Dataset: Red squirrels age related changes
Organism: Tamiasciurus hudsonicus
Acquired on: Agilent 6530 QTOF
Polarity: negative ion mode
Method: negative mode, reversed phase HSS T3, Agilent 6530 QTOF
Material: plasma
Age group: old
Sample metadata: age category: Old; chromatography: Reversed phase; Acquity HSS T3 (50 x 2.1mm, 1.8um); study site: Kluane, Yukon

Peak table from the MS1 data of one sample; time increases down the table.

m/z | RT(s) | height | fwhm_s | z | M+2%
526.278 | 1480 | 2.3e3 | 3 | - | -
473.401 | 1480 | 3.6e3 | 3 | 1 | -
843.581 | 1481 | 8.5e3 | 6 | - | -
598.499 | 1481 | 7.8e3 | 4 | 1 | 41
528.275 | 1481 | 4.3e3 | 6 | - | -
864.584 | 1481 | 3.9e3 | 7 | - | -
519.401 | 1481 | 2.2e3 | 2 | - | -
670.495 | 1481 | 2.2e3 | 3 | - | -
488.282 | 1481 | 2.2e3 | 6 | - | -
996.707 | 1481 | 1.9e3 | 6 | - | -
774.559 | 1481 | 9.8e3 | 5 | - | -
542.290 | 1481 | 9.8e3 | 6 | - | -
146.926 | 1481 | 6.7e3 | 5 | - | -
744.551 | 1481 | 4.8e3 | 6 | - | -
531.276 | 1481 | 4.2e3 | 6 | 1 | -
669.482 | 1481 | 4.0e3 | 4 | - | -
595.409 | 1481 | 3.9e3 | 3 | 1 | 33
787.545 | 1481 | 3.7e3 | 6 | - | -
734.519 | 1481 | 3.5e3 | 3 | 1 | -
761.547 | 1481 | 3.3e3 | 5 | - | -
763.542 | 1481 | 3.0e3 | 6 | - | -
671.480 | 1481 | 2.7e3 | 5 | - | -
865.598 | 1481 | 2.6e3 | 5 | - | -
691.532 | 1481 | 2.4e3 | 6 | 1 | -
667.463 | 1481 | 2.3e3 | 4 | - | -
607.452 | 1481 | 2.2e3 | 3 | - | -
931.682 | 1481 | 2.1e3 | 3 | - | -
997.705 | 1481 | 2.0e3 | 7 | - | -
566.279 | 1481 | 2.0e3 | 3 | - | -
411.383 | 1481 | 1.9e3 | 5 | - | -
873.599 | 1481 | 1.8e3 | 6 | 1 | -
653.462 | 1481 | 1.8e3 | 6 | - | -
116.928 | 1482 | 1.1e4 | 5 | - | -
819.554 | 1482 | 9.0e3 | 10 | - | -
771.557 | 1482 | 7.9e3 | 4 | - | -
757.562 | 1482 | 6.4e3 | 5 | 1 | 74
813.562 | 1482 | 6.4e3 | 6 | 1 | 62
792.548 | 1482 | 6.0e3 | 5 | - | -
192.929 | 1482 | 6.0e3 | 5 | - | -
821.556 | 1482 | 5.1e3 | 6 | 1 | -
755.547 | 1482 | 5.0e3 | 5 | 1 | -
698.514 | 1482 | 4.5e3 | 5 | 1 | 28
795.550 | 1482 | 4.5e3 | 6 | 1 | -
939.718 | 1482 | 4.4e3 | 5 | 1 | 56
283.264 | 1482 | 4.3e3 | 5 | - | -
845.572 | 1482 | 4.0e3 | 6 | - | -
411.242 | 1482 | 4.0e3 | 5 | 1 | -
255.233 | 1482 | 3.9e3 | 4 | - | -
969.694 | 1482 | 3.6e3 | 6 | 1 | -
751.541 | 1482 | 3.5e3 | 5 | - | -
562.297 | 1482 | 3.4e3 | 6 | 1 | -
714.512 | 1482 | 3.3e3 | 5 | - | -
809.540 | 1482 | 3.3e3 | 3 | - | -
102.936 | 1482 | 3.2e3 | 4 | - | -
323.220 | 1482 | 3.0e3 | 6 | - | -
477.305 | 1482 | 3.0e3 | 5 | - | -
293.180 | 1482 | 2.9e3 | 5 | - | -
739.531 | 1482 | 2.9e3 | 5 | - | -
745.540 | 1482 | 2.8e3 | 6 | - | -
849.590 | 1482 | 2.8e3 | 5 | - | -
621.309 | 1482 | 2.7e3 | 5 | 1 | -
715.552 | 1482 | 2.6e3 | 4 | 1 | 48
148.929 | 1482 | 2.6e3 | 4 | - | -
134.866 | 1482 | 2.6e3 | 15 | - | -
194.924 | 1482 | 2.5e3 | 4 | - | -
190.928 | 1482 | 2.5e3 | 4 | - | -
851.598 | 1482 | 2.3e3 | 3 | - | -
480.297 | 1482 | 2.1e3 | 4 | - | -
850.574 | 1482 | 2.1e3 | 3 | - | -
947.681 | 1482 | 2.1e3 | 7 | 1 | 101
881.565 | 1482 | 2.0e3 | 4 | - | -
393.168 | 1482 | 2.0e3 | 6 | - | -
921.608 | 1482 | 1.9e3 | 3 | 1 | -
937.681 | 1482 | 1.9e3 | 6 | - | -
281.248 | 1482 | 1.8e3 | 4 | - | -
784.542 | 1482 | 1.8e3 | 3 | - | -
825.574 | 1482 | 1.8e3 | 5 | - | -
916.630 | 1482 | 1.8e3 | 5 | 1 | -
305.184 | 1482 | 1.8e3 | 5 | - | -
860.587 | 1482 | 1.7e3 | 5 | - | -
309.202 | 1482 | 1.7e3 | 4 | - | -
674.507 | 1482 | 1.7e3 | 4 | - | -
823.573 | 1482 | 1.6e3 | 3 | - | -
571.292 | 1482 | 1.0e4 | 5 | 1 | -
857.528 | 1482 | 9.3e3 | 5 | 1 | -
863.580 | 1482 | 7.3e3 | 5 | - | -
832.536 | 1482 | 5.9e3 | 4 | - | -
119.036 | 1482 | 5.5e3 | 7 | - | -
983.693 | 1482 | 5.3e3 | 6 | 1 | -
531.273 | 1482 | 4.9e3 | 7 | 1 | -
826.567 | 1482 | 4.9e3 | 4 | 1 | -
337.205 | 1482 | 4.4e3 | 6 | 1 | -
736.527 | 1482 | 4.4e3 | 4 | 1 | 103
615.431 | 1482 | 3.8e3 | 5 | 1 | -
788.555 | 1482 | 3.7e3 | 5 | - | -
762.537 | 1482 | 3.6e3 | 4 | - | -
789.558 | 1482 | 3.6e3 | 5 | - | -
781.557 | 1482 | 3.3e3 | 6 | 1 | 74
835.564 | 1482 | 3.2e3 | 4 | 1 | -
705.539 | 1482 | 3.0e3 | 6 | - | -
973.678 | 1482 | 2.7e3 | 6 | 1 | -
113.988 | 1482 | 2.7e3 | 3 | - | -
760.557 | 1482 | 2.6e3 | 5 | - | -
883.566 | 1482 | 2.6e3 | 6 | - | -
935.737 | 1482 | 2.4e3 | 7 | 1 | -
225.062 | 1482 | 2.2e3 | 6 | - | -
837.577 | 1482 | 2.2e3 | 7 | 1 | -
597.307 | 1482 | 2.1e3 | 4 | - | -
180.900 | 1482 | 2.1e3 | 5 | - | -
785.546 | 1482 | 2.0e3 | 5 | - | -
455.273 | 1482 | 1.9e3 | 6 | - | -
805.577 | 1482 | 1.9e3 | 4 | - | -
599.325 | 1482 | 1.8e3 | 5 | - | -
873.613 | 1482 | 1.7e3 | 6 | - | -
431.194 | 1482 | 1.7e3 | 5 | - | -
710.517 | 1483 | 1.0e4 | 4 | 1 | 25
979.704 | 1483 | 8.6e3 | 6 | 1 | 56
483.275 | 1483 | 7.7e3 | 5 | 1 | -
647.448 | 1483 | 5.2e3 | 4 | 1 | 47
110.976 | 1483 | 4.6e3 | 5 | - | -
179.056 | 1483 | 4.5e3 | 7 | - | -
793.541 | 1483 | 4.3e3 | 6 | 1 | -
959.690 | 1483 | 4.1e3 | 5 | 1 | -
487.288 | 1483 | 3.9e3 | 4 | - | -
967.680 | 1483 | 3.2e3 | 6 | - | -
929.670 | 1483 | 2.9e3 | 4 | 1 | -
351.250 | 1483 | 2.8e3 | 5 | - | -
965.711 | 1483 | 2.7e3 | 4 | 1 | -
596.524 | 1483 | 2.4e3 | 4 | - | -
136.895 | 1483 | 2.4e3 | 7 | - | -
911.591 | 1483 | 2.0e3 | 5 | - | -
529.281 | 1483 | 1.9e3 | 6 | - | -
839.590 | 1483 | 1.8e3 | 6 | - | -
871.585 | 1483 | 1.8e3 | 5 | 1 | -
937.693 | 1483 | 1.7e3 | 4 | - | -
975.675 | 1483 | 9.3e3 | 5 | 1 | -
421.228 | 1483 | 7.2e3 | 7 | 1 | -
993.706 | 1483 | 4.0e3 | 6 | 1 | 73
543.292 | 1483 | 3.8e3 | 6 | 1 | -
478.296 | 1483 | 3.4e3 | 5 | 1 | -
307.195 | 1483 | 3.4e3 | 7 | 1 | -
906.603 | 1483 | 2.8e3 | 6 | 1 | -
955.689 | 1483 | 2.7e3 | 4 | 1 | 105
870.534 | 1483 | 2.0e3 | 3 | - | -
869.587 | 1483 | 1.9e3 | 4 | - | -
552.272 | 1483 | 1.9e3 | 6 | - | -
391.288 | 1483 | 1.9e3 | 6 | - | -
961.701 | 1484 | 7.4e3 | 5 | 1 | 55
971.703 | 1484 | 3.7e3 | 6 | 1 | -
951.671 | 1484 | 3.2e3 | 7 | 1 | 80
591.463 | 1484 | 3.1e3 | 3 | 1 | -
512.284 | 1484 | 3.0e3 | 6 | 1 | -
98.939 | 1484 | 2.9e3 | 7 | - | -
851.617 | 1484 | 2.8e3 | 4 | - | -
530.279 | 1484 | 2.4e3 | 5 | - | -
566.271 | 1484 | 2.1e3 | 4 | 1 | -
633.476 | 1484 | 4.6e3 | 3 | 1 | -
134.892 | 1484 | 4.6e3 | 5 | - | -
908.577 | 1484 | 4.4e3 | 4 | - | -
623.445 | 1484 | 2.8e3 | 3 | 1 | 70
128.950 | 1484 | 2.7e3 | 7 | - | -
221.947 | 1484 | 1.8e3 | 6 | - | -
618.525 | 1485 | 4.6e3 | 4 | - | -
738.623 | 1485 | 3.5e3 | 4 | - | -
654.568 | 1485 | 2.3e3 | 4 | - | -
786.561 | 1485 | 2.3e3 | 4 | - | -
620.523 | 1485 | 2.0e3 | 3 | - | -
914.539 | 1485 | 1.8e3 | 3 | - | -
846.555 | 1485 | 5.0e3 | 4 | 1 | -
774.542 | 1486 | 2.0e3 | 4 | - | -
159.947 | 1486 | 1.7e3 | 20 | - | -
884.565 | 1487 | 9.7e3 | 5 | - | -
806.549 | 1487 | 7.4e3 | 5 | 1 | 45
922.580 | 1487 | 3.5e3 | 7 | - | -
952.553 | 1487 | 1.8e3 | 4 | - | -
874.540 | 1487 | 1.7e3 | 4 | 1 | 61
856.597 | 1489 | 4.1e3 | 9 | - | -
607.437 | 1489 | 2.4e3 | 4 | 1 | -
964.549 | 1489 | 2.3e3 | 5 | 1 | 27
596.526 | 1490 | 1.0e4 | 4 | 1 | 10
820.551 | 1490 | 4.1e3 | 4 | - | -
586.496 | 1490 | 2.4e3 | 4 | 1 | 39
173.957 | 1490 | 4.2e3 | 4 | - | -
812.580 | 1491 | 9.3e3 | 4 | 1 | 18
880.582 | 1491 | 1.6e3 | 4 | 1 | -
869.599 | 1491 | 2.0e3 | 3 | - | -
803.597 | 1492 | 2.3e3 | 4 | - | -
791.565 | 1493 | 2.3e3 | 6 | - | -
863.563 | 1493 | 1.8e3 | 7 | - | -
788.581 | 1493 | 6.7e3 | 6 | 1 | -
760.530 | 1493 | 4.4e3 | 4 | 1 | -
724.529 | 1494 | 9.3e3 | 5 | 1 | 14
987.713 | 1494 | 3.3e3 | 6 | 1 | -
744.555 | 1494 | 2.0e3 | 6 | 1 | -
774.546 | 1494 | 4.4e3 | 4 | 1 | 23
890.529 | 1494 | 2.3e3 | 8 | - | -
979.703 | 1494 | 1.7e3 | 7 | 1 | -
700.530 | 1495 | 6.5e3 | 4 | 1 | 13
496.287 | 1495 | 7.9e3 | 4 | - | -
515.290 | 1495 | 6.1e3 | 4 | 1 | 44
